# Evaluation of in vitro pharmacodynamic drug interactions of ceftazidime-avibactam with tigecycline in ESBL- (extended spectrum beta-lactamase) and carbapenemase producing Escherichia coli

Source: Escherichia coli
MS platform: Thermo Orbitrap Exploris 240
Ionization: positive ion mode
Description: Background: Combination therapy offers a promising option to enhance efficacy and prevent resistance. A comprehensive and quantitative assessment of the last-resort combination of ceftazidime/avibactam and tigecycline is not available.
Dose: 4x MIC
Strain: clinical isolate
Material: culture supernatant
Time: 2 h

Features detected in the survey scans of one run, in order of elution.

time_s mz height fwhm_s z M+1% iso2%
47 322.158 9.7e5 6 - - -
47 472.302 7.7e5 6 - - -
47 277.216 6.6e5 6 - - -
47 338.266 6.4e5 6 - - -
47 350.230 6.2e5 6 - - -
48 299.233 2.9e6 5 1 19 -
48 270.316 1.5e6 5 1 21 -
48 298.347 1.2e6 5 - - -
48 308.222 9.8e5 6 - - -
48 373.233 7.8e5 4 - - -
48 418.270 7.1e5 5 - - -
49 333.217 2.2e6 4 1 23 -
49 278.248 2.2e6 5 1 16 -
49 327.191 2.1e6 5 - - -
49 359.218 2.0e6 5 - - -
49 330.264 1.8e6 4 - - -
49 347.233 1.8e6 5 1 26 -
49 344.243 1.5e6 5 - - -
49 242.284 1.2e6 5 - - -
49 328.248 1.1e6 5 - - -
49 270.243 9.2e5 6 - - -
49 309.227 7.9e5 4 - - -
49 244.191 7.7e5 8 - - -
49 172.133 7.4e5 5 - - -
49 384.286 6.8e5 4 - - -
49 340.223 8.1e6 5 - - -
49 356.254 6.5e6 4 - - -
49 305.186 3.9e6 5 - - -
49 467.323 3.4e6 3 - - -
49 368.254 2.7e6 3 - - -
49 453.307 2.2e6 3 - - -
49 325.176 2.2e6 4 - - -
49 331.201 1.7e6 4 - - -
49 181.134 1.6e6 4 - - -
49 398.229 1.3e6 4 - - -
49 444.270 9.6e5 3 - - -
49 352.223 8.0e5 3 - - -
49 315.191 6.6e5 6 - - -
49 301.176 6.2e5 5 - - -
50 271.202 6.6e6 5 - - -
50 213.160 5.2e6 5 1 8 -
50 489.307 5.0e6 4 - - -
50 552.339 2.3e6 3 - - -
50 354.239 2.3e6 6 1 23 -
50 158.117 1.9e6 10 - - -
50 261.160 1.9e6 4 - - -
50 552.375 1.8e6 6 - - -
50 476.306 1.8e6 5 - - -
50 425.276 1.4e6 4 - - -
50 402.223 1.2e6 4 - - -
50 468.246 1.2e6 4 - - -
50 301.212 1.1e6 5 - - -
50 386.228 9.0e5 5 - - -
51 257.186 5.8e6 7 - - -
51 392.254 4.4e6 5 - - -
51 498.303 1.5e6 5 - - -
51 385.245 1.3e6 9 - - -
51 324.192 1.2e6 11 - - -
51 417.217 9.4e5 6 - - -
51 385.281 8.6e5 5 - - -
51 460.264 8.0e5 9 - - -
51 287.196 7.6e5 7 - - -
51 359.181 6.5e5 6 - - -
52 369.166 1.5e6 7 - - -
52 429.271 1.2e6 7 - - -
52 511.287 9.2e5 6 - - -
52 360.195 8.1e5 6 - - -
52 553.333 8.1e5 5 - - -
53 303.214 1.4e6 6 - - -
53 179.154 6.8e5 12 - - -
53 346.234 6.2e5 6 - - -
54 411.260 2.2e6 12 1 23 -
54 374.229 2.0e6 16 1 24 -
54 291.170 1.2e6 14 - - -
54 489.237 1.2e6 10 1 28 -
54 376.255 1.2e6 6 - - -
54 364.184 1.1e6 9 - - -
54 586.287 8.6e5 7 - - -
54 657.417 7.7e5 8 - - -
54 166.114 6.3e5 8 - - -
54 403.150 6.3e5 10 - - -
54 571.418 6.1e5 5 - - -
55 415.255 3.3e6 15 1 18 -
55 497.272 2.7e6 8 1 23 -
55 463.289 2.5e6 9 1 21 -
55 479.263 1.3e6 10 1 26 -
55 527.282 1.0e6 10 - - -
55 261.127 1.0e6 11 - - -
55 440.250 9.9e5 11 - - -
55 360.192 9.4e5 20 - - -
55 243.170 7.5e5 12 - - -
56 227.139 3.1e6 16 - - -
56 213.123 1.4e6 23 - - -
56 397.245 7.3e5 15 - - -
58 255.170 4.5e6 6 1 11 -
58 270.192 1.6e6 23 - - -
58 321.181 1.1e6 13 - - -
58 302.207 6.4e5 20 - - -
58 165.139 6.2e5 10 - - -
59 332.218 5.0e6 19 - - -
59 376.187 3.8e6 8 1 19 -
59 191.154 3.5e6 12 - - -
59 485.261 2.3e6 6 - - -
59 261.123 2.1e6 16 1 18 -
59 479.297 2.0e6 15 1 27 -
59 584.329 2.0e6 5 - - -
59 259.165 1.8e6 8 - - -
59 340.187 1.6e6 7 - - -
59 371.229 1.4e6 15 1 21 -
59 360.159 1.3e6 6 - - -
59 178.068 1.3e6 6 - - -
59 196.116 1.2e6 14 - - -
59 201.123 1.1e6 18 - - -
59 185.165 1.1e6 13 - - -
59 151.123 9.3e5 17 - - -
59 243.149 7.8e5 9 - - -
59 328.187 7.7e5 12 - - -
59 406.197 7.2e5 6 - - -
59 244.137 7.1e5 6 - - -
59 228.417 6.3e5 16 - - -
60 687.501 7.7e6 6 1 43 9
60 471.245 2.6e6 6 - - -
60 247.111 1.3e6 17 - - -
60 183.149 1.1e6 7 - - -
60 449.273 7.6e5 11 - - -
60 584.365 7.5e5 6 - - -
60 431.250 7.3e5 14 - - -
61 413.276 7.6e6 7 1 20 -
61 366.236 5.8e6 12 1 18 -
61 586.381 4.3e6 6 1 28 -
61 382.210 3.4e6 12 1 18 -
61 683.469 3.2e6 5 1 35 -
61 181.097 2.9e6 25 1 9 74
61 199.180 2.3e6 6 - - -
61 376.223 2.2e6 6 1 24 -
61 709.483 1.7e6 6 1 39 -
61 364.220 1.6e6 11 1 21 -
61 754.506 1.5e6 7 1 49 -
61 316.129 1.4e6 7 - - -
61 346.261 1.3e6 7 - - -
61 380.194 1.2e6 8 - - -
61 588.342 1.1e6 4 - - -
61 211.108 1.0e6 23 - - -
61 620.365 1.0e6 6 - - -
61 295.111 1.0e6 5 - - -
61 780.522 1.0e6 6 - - -
61 183.113 9.5e5 16 - - -
61 766.506 8.9e5 7 - - -
61 558.328 8.5e5 7 - - -
61 169.097 8.2e5 21 - - -
61 300.155 8.1e5 7 - - -
61 586.326 8.1e5 4 - - -
61 572.311 7.2e5 7 - - -
61 337.223 6.9e5 10 - - -
61 585.433 6.8e5 7 - - -
62 588.433 7.4e6 5 1 34 -
62 669.454 7.2e6 5 1 42 -
62 199.108 4.6e6 21 1 11 -
62 289.154 4.3e6 5 1 16 -
62 659.470 4.2e6 13 1 37 6
62 326.207 3.9e6 24 - - -
62 657.454 3.8e6 11 1 33 -
62 510.328 3.6e6 9 - - -
62 655.438 3.5e6 7 1 44 -
62 489.274 2.9e6 5 - - -
62 330.238 2.9e6 8 1 18 -
62 572.401 2.4e6 11 1 28 -
62 318.202 2.4e6 16 1 18 -
62 350.174 1.7e6 18 1 18 -
62 461.273 1.5e6 16 1 33 -
62 532.310 1.3e6 10 1 24 -
62 622.417 1.1e6 5 1 32 -
62 693.452 1.1e6 6 - - -
62 707.467 1.1e6 6 1 50 -
62 246.183 9.6e5 13 - - -
62 445.302 9.4e5 7 - - -
62 408.249 8.4e5 7 - - -
62 477.247 7.7e5 17 - - -
62 548.284 7.5e5 8 - - -
62 378.214 7.1e5 19 - - -
62 740.491 6.7e5 5 1 65 -
62 586.417 6.4e5 5 - - -
62 163.123 6.4e5 6 - - -
62 691.436 6.1e5 9 - - -
62 515.327 6.1e5 10 - - -
62 540.322 6.0e5 6 - - -
62 643.438 3.6e6 10 1 32 -
62 394.234 3.1e6 9 1 20 -
62 360.213 2.9e6 15 1 20 -
62 560.401 2.5e6 12 1 30 -
62 350.205 2.0e6 16 1 21 -
62 505.302 1.2e6 9 - - -
62 366.179 1.1e6 23 1 19 -
62 171.149 9.0e5 17 - - -
62 313.155 9.0e5 5 - - -
62 333.221 7.7e5 20 - - -
62 414.235 7.4e5 13 - - -
62 641.423 7.1e5 10 1 32 -
62 574.417 7.0e5 13 - - -
62 268.129 6.1e5 10 - - -
